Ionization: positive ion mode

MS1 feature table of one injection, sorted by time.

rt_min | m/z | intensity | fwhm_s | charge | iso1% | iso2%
15.13 | 688.641 | 2.1e1 | 5 | - | - | -
15.13 | 714.660 | 1.9e1 | 5 | - | - | -
15.14 | 112.513 | 8.1e1 | 37 | - | - | -
15.14 | 534.485 | 6.6e1 | 22 | - | - | -
15.14 | 538.515 | 5.9e1 | 4 | - | - | -
15.14 | 563.514 | 2.6e1 | 13 | - | - | -
15.14 | 314.268 | 1.9e1 | 4 | - | - | -
15.14 | 541.549 | 1.7e1 | 8 | - | - | -
15.14 | 125.970 | 1.4e1 | 4 | - | - | -
15.14 | 591.550 | 2.9e1 | 6 | - | - | -
15.14 | 485.472 | 2.0e1 | 6 | - | - | -
15.14 | 499.485 | 1.9e1 | 6 | - | - | -
15.14 | 527.519 | 1.8e1 | 6 | - | - | -
15.14 | 103.953 | 1.8e1 | 5 | - | - | -
15.15 | 524.496 | 6.7e1 | 6 | - | - | -
15.15 | 550.511 | 6.2e1 | 12 | - | - | -
15.15 | 532.467 | 4.0e1 | 6 | - | - | -
15.15 | 664.640 | 3.5e1 | 7 | - | - | -
15.15 | 677.656 | 2.0e1 | 4 | - | - | -
15.15 | 690.664 | 1.8e1 | 4 | - | - | -
15.16 | 623.605 | 3.7e1 | 6 | - | - | -
15.16 | 478.430 | 2.2e1 | 7 | - | - | -
15.17 | 186.974 | 5.7e1 | 12 | - | - | -
15.17 | 540.521 | 5.1e1 | 4 | - | - | -
15.17 | 482.456 | 4.6e1 | 22 | 1 | 35 | -
15.17 | 529.239 | 4.4e1 | 6 | - | - | -
15.17 | 542.189 | 1.6e1 | 4 | - | - | -
15.17 | 531.257 | 1.5e1 | 5 | - | - | -
15.18 | 632.589 | 4.7e1 | 6 | - | - | -
15.18 | 245.876 | 2.9e1 | 7 | - | - | -
15.18 | 533.475 | 2.1e1 | 5 | - | - | -
15.18 | 573.497 | 1.6e1 | 7 | - | - | -
15.19 | 508.468 | 6.4e1 | 8 | - | - | -
15.19 | 560.509 | 4.4e1 | 5 | - | - | -
15.19 | 142.986 | 4.3e1 | 24 | - | - | -
15.19 | 515.349 | 4.1e1 | 5 | - | - | -
15.19 | 453.779 | 2.8e1 | 5 | - | - | -
15.19 | 686.630 | 2.5e1 | 4 | - | - | -
15.19 | 553.527 | 2.4e1 | 4 | - | - | -
15.19 | 284.907 | 2.4e1 | 4 | - | - | -
15.19 | 114.009 | 2.0e1 | 6 | - | - | -
15.19 | 513.512 | 1.7e1 | 3 | - | - | -
15.20 | 580.557 | 5.9e1 | 5 | - | - | -
15.20 | 604.566 | 4.9e1 | 8 | - | - | -
15.20 | 498.493 | 4.3e1 | 18 | - | - | -
15.20 | 619.585 | 3.0e1 | 7 | - | - | -
15.20 | 146.973 | 2.7e1 | 13 | - | - | -
15.20 | 658.609 | 2.6e1 | 6 | - | - | -
15.20 | 569.579 | 2.2e1 | 5 | - | - | -
15.20 | 115.963 | 5.4e1 | 31 | - | - | -
15.20 | 508.263 | 3.7e1 | 7 | - | - | -
15.20 | 593.564 | 3.0e1 | 5 | - | - | -
15.20 | 633.594 | 2.7e1 | 2 | - | - | -
15.20 | 642.572 | 2.7e1 | 5 | - | - | -
15.20 | 626.535 | 2.1e1 | 8 | - | - | -
15.20 | 154.964 | 1.5e1 | 11 | - | - | -
15.21 | 140.991 | 8.1e1 | 25 | - | - | -
15.21 | 100.008 | 5.9e1 | 42 | - | - | -
15.21 | 582.575 | 4.5e1 | 3 | - | - | -
15.21 | 480.443 | 4.0e1 | 12 | - | - | -
15.21 | 616.559 | 3.9e1 | 7 | - | - | -
15.21 | 558.486 | 3.1e1 | 8 | - | - | -
15.21 | 539.526 | 3.1e1 | 13 | - | - | -
15.21 | 541.198 | 2.7e1 | 6 | - | - | -
15.21 | 156.984 | 2.0e1 | 3 | - | - | -
15.21 | 645.609 | 1.9e1 | 7 | - | - | -
15.21 | 661.635 | 1.9e1 | 7 | - | - | -
15.22 | 636.619 | 5.1e1 | 9 | - | - | -
15.22 | 223.982 | 4.5e1 | 16 | - | - | -
15.22 | 650.630 | 4.2e1 | 8 | - | - | -
15.22 | 591.540 | 2.5e1 | 6 | - | - | -
15.22 | 100.955 | 2.1e1 | 13 | - | - | -
15.23 | 590.555 | 5.1e1 | 12 | - | - | -
15.23 | 572.506 | 3.5e1 | 6 | - | - | -
15.23 | 537.504 | 3.2e1 | 9 | - | - | -
15.23 | 541.525 | 3.1e1 | 4 | - | - | -
15.23 | 688.645 | 2.3e1 | 5 | - | - | -
15.23 | 443.324 | 1.5e1 | 5 | - | - | -
15.24 | 564.531 | 7.5e1 | 13 | - | - | -
15.24 | 138.974 | 4.5e1 | 16 | - | - | -
15.24 | 648.620 | 4.4e1 | 6 | - | - | -
15.24 | 591.245 | 4.3e1 | 5 | - | - | -
15.24 | 529.237 | 3.8e1 | 5 | - | - | -
15.24 | 523.493 | 3.5e1 | 9 | - | - | -
15.25 | 576.530 | 6.8e1 | 13 | - | - | -
15.25 | 624.622 | 4.7e1 | 6 | - | - | -
15.25 | 369.286 | 4.3e1 | 5 | - | - | -
15.25 | 563.525 | 3.0e1 | 8 | - | - | -
15.25 | 528.547 | 2.4e1 | 6 | - | - | -
15.25 | 664.638 | 3.5e1 | 3 | - | - | -
15.25 | 593.577 | 3.1e1 | 4 | - | - | -
15.25 | 686.630 | 3.1e1 | 7 | - | - | -
15.25 | 696.618 | 1.8e1 | 7 | - | - | -
15.26 | 508.475 | 7.4e1 | 23 | - | - | -
15.26 | 560.498 | 6.6e1 | 4 | - | - | -
15.26 | 144.980 | 6.0e1 | 14 | - | - | -
15.26 | 676.657 | 3.4e1 | 7 | - | - | -
15.26 | 497.479 | 2.5e1 | 3 | - | - | -
15.26 | 689.653 | 1.4e1 | 4 | - | - | -
15.27 | 546.484 | 6.5e1 | 16 | - | - | -
15.27 | 604.553 | 4.9e1 | 4 | - | - | -
15.27 | 596.597 | 4.7e1 | 9 | - | - | -
15.27 | 471.316 | 4.7e1 | 3 | - | - | -
15.27 | 652.648 | 4.3e1 | 3 | - | - | -
15.27 | 537.511 | 3.9e1 | 3 | - | - | -
15.27 | 480.433 | 3.9e1 | 11 | - | - | -
15.27 | 508.259 | 3.3e1 | 8 | - | - | -
15.27 | 470.457 | 2.8e1 | 10 | - | - | -
15.28 | 526.524 | 5.9e1 | 6 | - | - | -
15.28 | 145.952 | 4.9e1 | 9 | - | - | -
15.28 | 511.495 | 3.7e1 | 6 | - | - | -
15.28 | 466.414 | 3.1e1 | 4 | - | - | -
15.28 | 541.536 | 2.8e1 | 4 | - | - | -
15.28 | 527.507 | 2.2e1 | 5 | - | - | -
15.28 | 308.289 | 2.1e1 | 2 | - | - | -
15.29 | 574.516 | 6.2e1 | 12 | - | - | -
15.29 | 494.461 | 5.1e1 | 4 | - | - | -
15.29 | 506.459 | 4.5e1 | 13 | - | - | -
15.29 | 551.523 | 4.4e1 | 16 | - | - | -
15.29 | 577.533 | 3.5e1 | 6 | - | - | -
15.29 | 628.551 | 3.5e1 | 4 | - | - | -
15.29 | 114.012 | 2.1e1 | 16 | - | - | -
15.29 | 643.582 | 1.7e1 | 5 | - | - | -
15.30 | 674.635 | 3.7e1 | 4 | - | - | -
15.30 | 614.554 | 3.5e1 | 9 | - | - | -
15.30 | 666.670 | 2.9e1 | 4 | - | - | -
15.31 | 113.011 | 8.2e1 | 44 | - | - | -
15.31 | 608.592 | 6.7e1 | 21 | - | - | -
15.31 | 520.472 | 6.4e1 | 26 | - | - | -
15.31 | 186.976 | 5.5e1 | 15 | - | - | -
15.31 | 663.654 | 2.4e1 | 5 | - | - | -
15.31 | 519.455 | 2.0e1 | 4 | - | - | -
15.31 | 547.497 | 2.0e1 | 4 | - | - | -
15.31 | 471.305 | 5.5e1 | 3 | - | - | -
15.31 | 648.630 | 5.1e1 | 5 | - | - | -
15.31 | 579.551 | 3.4e1 | 5 | - | - | -
15.31 | 573.507 | 2.3e1 | 6 | - | - | -
15.32 | 560.497 | 5.5e1 | 2 | - | - | -
15.32 | 243.880 | 5.1e1 | 12 | - | - | -
15.32 | 616.567 | 5.0e1 | 4 | - | - | -
15.32 | 672.629 | 3.6e1 | 3 | - | - | -
15.32 | 313.263 | 3.6e1 | 7 | - | - | -
15.32 | 165.988 | 3.5e1 | 6 | - | - | -
15.32 | 143.065 | 3.0e1 | 11 | - | - | -
15.32 | 600.536 | 3.0e1 | 3 | - | - | -
15.32 | 513.514 | 2.0e1 | 4 | - | - | -
15.32 | 313.901 | 1.6e1 | 9 | - | - | -
15.33 | 524.508 | 7.8e1 | 4 | - | - | -
15.33 | 622.608 | 6.9e1 | 19 | - | - | -
15.33 | 595.267 | 5.2e1 | 4 | - | - | -
15.33 | 596.588 | 5.1e1 | 3 | - | - | -
15.33 | 607.578 | 3.5e1 | 4 | - | - | -
15.33 | 631.572 | 2.2e1 | 10 | - | - | -
15.33 | 515.368 | 2.0e1 | 4 | - | - | -
15.33 | 691.664 | 1.6e1 | 5 | - | - | -
15.33 | 507.450 | 1.6e1 | 4 | - | - | -
15.34 | 566.550 | 7.4e1 | 7 | - | - | -
15.34 | 534.483 | 6.3e1 | 12 | - | - | -
15.34 | 144.976 | 6.1e1 | 7 | - | - | -
15.34 | 427.291 | 5.3e1 | 10 | - | - | -
15.34 | 145.953 | 5.1e1 | 14 | - | - | -
15.34 | 565.527 | 4.3e1 | 5 | - | - | -
15.34 | 615.242 | 3.4e1 | 5 | - | - | -
15.34 | 572.498 | 3.2e1 | 4 | - | - | -
15.34 | 518.458 | 3.2e1 | 11 | - | - | -
15.34 | 492.433 | 2.9e1 | 5 | - | - | -
15.34 | 371.092 | 2.5e1 | 4 | - | - | -
15.34 | 601.539 | 2.2e1 | 8 | - | - | -
15.34 | 167.982 | 1.8e1 | 7 | - | - | -
15.34 | 103.957 | 1.6e1 | 5 | - | - | -
15.34 | 454.434 | 1.6e1 | 4 | - | - | -
15.35 | 182.957 | 5.9e1 | 6 | - | - | -
15.35 | 494.450 | 4.6e1 | 5 | - | - | -
15.35 | 658.605 | 3.9e1 | 6 | - | - | -
15.35 | 635.604 | 3.5e1 | 17 | - | - | -
15.35 | 689.661 | 2.2e1 | 5 | - | - | -
15.35 | 615.540 | 2.2e1 | 3 | - | - | -
15.35 | 100.954 | 1.9e1 | 11 | - | - | -
15.36 | 498.485 | 4.5e1 | 6 | - | - | -
15.36 | 101.504 | 3.9e1 | 30 | - | - | -
15.36 | 245.872 | 3.2e1 | 9 | - | - | -
15.36 | 561.521 | 2.3e1 | 4 | - | - | -
15.36 | 641.565 | 2.2e1 | 5 | - | - | -
15.36 | 636.623 | 5.5e1 | 6 | 1 | 63 | -
15.36 | 649.615 | 3.9e1 | 6 | - | - | -
15.36 | 101.006 | 3.4e1 | 21 | - | - | -
15.36 | 653.629 | 2.1e1 | 8 | - | - | -
15.36 | 533.477 | 2.0e1 | 3 | - | - | -
15.37 | 223.981 | 3.9e1 | 9 | - | - | -
15.37 | 575.514 | 3.3e1 | 6 | - | - | -
15.37 | 572.516 | 3.1e1 | 5 | - | - | -
15.37 | 680.702 | 3.0e1 | 4 | - | - | -
15.38 | 702.687 | 2.6e1 | 5 | - | - | -
15.38 | 587.506 | 2.0e1 | 6 | - | - | -
15.38 | 454.421 | 1.6e1 | 7 | - | - | -
15.39 | 592.564 | 7.6e1 | 12 | - | - | -
15.39 | 600.521 | 3.5e1 | 5 | - | - | -
15.39 | 369.284 | 2.6e1 | 6 | - | - | -
15.39 | 642.569 | 2.6e1 | 7 | - | - | -
15.39 | 483.456 | 2.0e1 | 5 | - | - | -
15.39 | 284.906 | 1.8e1 | 6 | - | - | -
15.40 | 496.474 | 5.5e1 | 11 | - | - | -
15.40 | 556.475 | 2.0e1 | 6 | - | - | -
15.40 | 744.708 | 1.8e1 | 4 | - | - | -
15.41 | 620.590 | 6.6e1 | 4 | - | - | -
15.41 | 560.505 | 6.2e1 | 4 | - | - | -
15.41 | 568.563 | 6.1e1 | 21 | - | - | -
15.41 | 223.986 | 4.8e1 | 5 | - | - | -
15.41 | 621.587 | 4.5e1 | 11 | - | - | -
15.41 | 549.497 | 4.5e1 | 12 | - | - | -
15.41 | 651.647 | 3.0e1 | 12 | - | - | -
15.41 | 453.778 | 2.5e1 | 3 | - | - | -
15.41 | 714.668 | 2.2e1 | 6 | - | - | -
15.41 | 495.458 | 2.0e1 | 5 | - | - | -
15.42 | 634.609 | 7.3e1 | 5 | 1 | 53 | -
15.42 | 581.564 | 4.5e1 | 7 | - | - | -
15.42 | 537.511 | 4.1e1 | 4 | - | - | -
15.42 | 577.543 | 3.5e1 | 4 | - | - | -
15.42 | 609.596 | 3.2e1 | 3 | - | - | -
15.42 | 521.474 | 3.1e1 | 5 | - | - | -
15.42 | 673.614 | 1.8e1 | 4 | - | - | -
15.42 | 113.511 | 1.5e1 | 4 | - | - | -
15.42 | 140.993 | 6.7e1 | 4 | - | - | -
15.42 | 638.626 | 5.4e1 | 4 | - | - | -
15.42 | 565.538 | 4.6e1 | 18 | - | - | -
15.42 | 165.985 | 3.9e1 | 6 | - | - | -
15.42 | 573.494 | 2.3e1 | 8 | - | - | -
15.42 | 450.361 | 1.8e1 | 5 | - | - | -
15.43 | 526.522 | 7.5e1 | 7 | - | - | -
15.43 | 182.959 | 5.2e1 | 12 | - | - | -
15.43 | 537.505 | 4.3e1 | 5 | - | - | -
15.43 | 633.592 | 3.6e1 | 10 | - | - | -
15.43 | 625.630 | 2.5e1 | 7 | - | - | -
15.43 | 516.431 | 2.0e1 | 9 | - | - | -
15.43 | 156.987 | 1.6e1 | 6 | - | - | -
15.44 | 646.614 | 5.2e1 | 18 | - | - | -
15.44 | 506.453 | 4.8e1 | 10 | - | - | -
15.44 | 512.509 | 4.4e1 | 5 | - | - | -
15.44 | 621.601 | 3.2e1 | 7 | - | - | -
15.44 | 317.275 | 2.9e1 | 4 | - | - | -
15.44 | 138.975 | 2.9e1 | 5 | - | - | -
15.44 | 685.622 | 2.2e1 | 6 | - | - | -
15.45 | 632.597 | 6.2e1 | 23 | - | - | -
15.45 | 646.604 | 5.7e1 | 9 | - | - | -
15.45 | 676.649 | 4.6e1 | 17 | - | - | -
15.45 | 614.541 | 4.1e1 | 4 | - | - | -
15.45 | 678.675 | 3.2e1 | 3 | - | - | -
15.45 | 661.638 | 2.8e1 | 5 | - | - | -
15.45 | 611.604 | 2.4e1 | 3 | - | - | -
15.45 | 716.679 | 1.6e1 | 7 | - | - | -
15.46 | 551.517 | 5.3e1 | 5 | - | - | -
15.46 | 658.613 | 3.8e1 | 7 | - | - | -
15.46 | 513.498 | 2.7e1 | 9 | - | - | -
15.46 | 519.466 | 2.0e1 | 4 | - | - | -
15.47 | 140.989 | 6.5e1 | 6 | - | - | -
15.47 | 602.543 | 5.9e1 | 20 | - | - | -
15.47 | 525.502 | 4.8e1 | 8 | - | - | -
15.47 | 563.517 | 4.6e1 | 16 | - | - | -
15.47 | 101.963 | 1.7e1 | 7 | - | - | -
15.47 | 508.247 | 1.5e1 | 7 | - | - | -
15.47 | 574.526 | 6.8e1 | 6 | - | - | -
15.47 | 146.975 | 3.0e1 | 7 | - | - | -
15.47 | 545.469 | 1.9e1 | 4 | - | - | -
15.47 | 507.456 | 1.9e1 | 6 | - | - | -
15.48 | 560.497 | 6.0e1 | 3 | - | - | -
15.48 | 553.539 | 4.8e1 | 5 | - | - | -
15.48 | 567.545 | 4.5e1 | 4 | - | - | -
15.48 | 558.482 | 3.8e1 | 7 | - | - | -
15.48 | 504.436 | 2.5e1 | 3 | - | - | -
15.48 | 705.697 | 1.7e1 | 6 | - | - | -
15.49 | 624.625 | 5.3e1 | 6 | - | - | -
15.49 | 688.654 | 3.6e1 | 4 | - | - | -
15.49 | 509.480 | 3.3e1 | 7 | - | - | -
15.49 | 718.690 | 2.2e1 | 9 | - | - | -
15.50 | 620.593 | 7.7e1 | 6 | - | - | -
15.50 | 577.536 | 4.4e1 | 6 | - | - | -
15.50 | 383.264 | 4.3e1 | 6 | - | - | -
15.50 | 700.643 | 3.0e1 | 4 | - | - | -
15.50 | 728.672 | 2.0e1 | 5 | - | - | -
15.51 | 540.535 | 7.4e1 | 6 | - | - | -
15.51 | 568.554 | 6.9e1 | 7 | 1 | 50 | -
15.51 | 610.601 | 5.5e1 | 5 | - | - | -
15.51 | 701.635 | 2.0e1 | 3 | - | - | -
15.51 | 110.016 | 1.5e1 | 11 | - | - | -
15.52 | 618.578 | 6.5e1 | 25 | - | - | -
15.52 | 648.627 | 6.3e1 | 10 | - | - | -
15.52 | 692.687 | 2.7e1 | 6 | - | - | -
15.52 | 499.490 | 2.0e1 | 8 | - | - | -
15.52 | 717.682 | 1.5e1 | 4 | - | - | -
15.53 | 141.976 | 7.1e1 | 11 | - | - | -
15.53 | 625.622 | 2.3e1 | 6 | - | - | -
15.53 | 522.487 | 8.1e1 | 45 | - | - | -
15.53 | 664.640 | 6.0e1 | 7 | - | - | -
15.53 | 494.457 | 4.3e1 | 5 | - | - | -
15.53 | 603.552 | 4.1e1 | 13 | - | - | -
15.53 | 716.693 | 2.4e1 | 5 | - | - | -
15.54 | 608.592 | 7.8e1 | 15 | - | - | -
15.54 | 510.486 | 7.5e1 | 22 | 1 | 49 | -
15.54 | 574.516 | 6.6e1 | 8 | - | - | -
15.54 | 650.640 | 5.9e1 | 14 | - | - | -
15.54 | 532.466 | 4.8e1 | 15 | - | - | -
15.54 | 614.544 | 4.3e1 | 5 | - | - | -
15.54 | 652.654 | 4.1e1 | 6 | - | - | -
15.54 | 633.599 | 3.3e1 | 4 | - | - | -
15.54 | 680.684 | 2.1e1 | 3 | - | - | -
15.54 | 746.703 | 1.8e1 | 5 | - | - | -
15.54 | 641.553 | 1.7e1 | 7 | - | - | -
15.54 | 452.407 | 1.6e1 | 6 | - | - | -
15.55 | 636.621 | 7.0e1 | 4 | - | - | -
15.55 | 553.543 | 4.7e1 | 4 | - | - | -
15.55 | 619.581 | 4.5e1 | 3 | - | - | -
15.55 | 690.667 | 3.8e1 | 9 | - | - | -
15.55 | 617.566 | 3.8e1 | 13 | - | - | -
15.55 | 595.582 | 3.7e1 | 3 | - | - | -
15.55 | 466.420 | 3.5e1 | 6 | - | - | -
15.55 | 583.592 | 3.4e1 | 5 | - | - | -
15.55 | 570.471 | 3.4e1 | 6 | - | - | -
15.55 | 718.704 | 2.1e1 | 5 | - | - | -
15.55 | 100.954 | 2.0e1 | 10 | - | - | -
15.56 | 512.502 | 6.2e1 | 22 | - | - | -
15.56 | 600.536 | 4.4e1 | 3 | - | - | -
15.56 | 640.574 | 3.4e1 | 5 | - | - | -
15.56 | 223.981 | 3.3e1 | 6 | - | - | -
15.56 | 615.548 | 3.2e1 | 4 | - | - | -
15.56 | 492.438 | 3.2e1 | 5 | - | - | -
15.56 | 675.645 | 2.9e1 | 5 | - | - | -
15.56 | 626.537 | 2.9e1 | 7 | - | - | -
15.56 | 706.706 | 2.9e1 | 4 | - | - | -
15.56 | 663.454 | 1.8e1 | 3 | - | - | -
15.57 | 596.587 | 6.6e1 | 11 | - | - | -
15.57 | 540.528 | 6.5e1 | 3 | - | - | -
15.57 | 672.622 | 4.4e1 | 5 | - | - | -
15.57 | 589.538 | 3.9e1 | 12 | - | - | -
15.57 | 165.983 | 2.4e1 | 3 | - | - | -
15.57 | 720.697 | 1.5e1 | 6 | - | - | -
15.58 | 537.503 | 4.9e1 | 22 | - | - | -
15.58 | 603.540 | 4.0e1 | 7 | - | - | -
15.58 | 575.515 | 3.7e1 | 7 | - | - | -
15.58 | 525.512 | 3.2e1 | 4 | - | - | -
15.58 | 413.256 | 2.8e1 | 5 | - | - | -
15.58 | 521.474 | 2.8e1 | 9 | - | - | -
15.58 | 703.659 | 1.8e1 | 9 | - | - | -
15.58 | 581.572 | 5.2e1 | 10 | - | - | -
15.58 | 482.459 | 5.1e1 | 11 | - | - | -
15.58 | 511.497 | 3.2e1 | 9 | - | - | -
15.58 | 677.672 | 2.6e1 | 4 | - | - | -
15.58 | 629.540 | 2.5e1 | 4 | - | - | -
15.58 | 584.481 | 1.9e1 | 6 | - | - | -
15.58 | 667.586 | 1.4e1 | 4 | - | - | -
15.59 | 579.552 | 5.7e1 | 11 | - | - | -
15.59 | 611.608 | 2.9e1 | 4 | - | - | -
15.59 | 659.606 | 2.9e1 | 3 | - | - | -
15.59 | 671.608 | 2.3e1 | 5 | - | - | -
15.59 | 103.956 | 2.3e1 | 10 | - | - | -
15.59 | 499.488 | 2.0e1 | 5 | - | - | -
15.59 | 478.420 | 1.8e1 | 3 | - | - | -
15.60 | 526.514 | 7.5e1 | 31 | - | - | -
15.60 | 508.475 | 7.0e1 | 24 | - | - | -
15.60 | 226.945 | 3.5e1 | 5 | - | - | -
15.60 | 561.511 | 3.3e1 | 6 | - | - | -
15.60 | 643.586 | 2.9e1 | 3 | - | - | -
15.60 | 468.434 | 2.9e1 | 4 | - | - | -
15.61 | 634.611 | 7.8e1 | 10 | - | - | -
15.61 | 603.553 | 4.2e1 | 6 | - | - | -
15.61 | 243.881 | 4.2e1 | 8 | - | - | -
15.61 | 637.614 | 4.0e1 | 4 | - | - | -
15.62 | 534.484 | 6.9e1 | 18 | - | - | -
15.62 | 496.476 | 5.9e1 | 10 | 1 | 45 | -
15.62 | 551.521 | 5.1e1 | 9 | - | - | -
15.62 | 549.505 | 5.0e1 | 5 | - | - | -
15.62 | 182.955 | 4.4e1 | 2 | - | - | -
15.62 | 653.664 | 2.3e1 | 6 | - | - | -
15.62 | 383.268 | 2.2e1 | 3 | - | - | -
15.62 | 454.434 | 1.9e1 | 5 | - | - | -
15.63 | 582.571 | 7.4e1 | 7 | - | - | -
15.63 | 546.486 | 5.8e1 | 7 | - | - | -
15.63 | 523.494 | 3.8e1 | 15 | - | - | -
15.63 | 678.662 | 3.6e1 | 7 | - | - | -
15.63 | 689.681 | 2.2e1 | 4 | - | - | -
15.64 | 610.615 | 6.2e1 | 4 | - | - | -
15.64 | 631.587 | 2.7e1 | 5 | - | - | -
15.64 | 143.063 | 2.7e1 | 19 | - | - | -
15.64 | 468.442 | 2.7e1 | 4 | - | - | -
15.64 | 732.701 | 2.5e1 | 6 | - | - | -
15.64 | 721.714 | 2.2e1 | 8 | - | - | -
15.64 | 138.968 | 1.9e1 | 12 | - | - | -
15.64 | 499.497 | 1.8e1 | 4 | - | - | -
15.64 | 617.398 | 1.7e1 | 6 | - | - | -
15.64 | 540.534 | 8.3e1 | 6 | - | - | -
15.64 | 622.598 | 7.4e1 | 5 | - | - | -
15.64 | 663.632 | 4.2e1 | 10 | - | - | -
15.64 | 637.628 | 4.0e1 | 4 | - | - | -
15.65 | 620.597 | 8.1e1 | 12 | - | - | -
15.65 | 593.572 | 6.1e1 | 10 | - | - | -
15.65 | 666.653 | 4.6e1 | 5 | - | - | -
15.65 | 600.524 | 4.6e1 | 8 | - | - | -
15.65 | 611.601 | 3.7e1 | 4 | - | - | -
15.65 | 598.612 | 2.7e1 | 4 | - | - | -
15.65 | 685.614 | 2.3e1 | 5 | - | - | -
15.65 | 500.510 | 2.0e1 | 5 | - | - | -
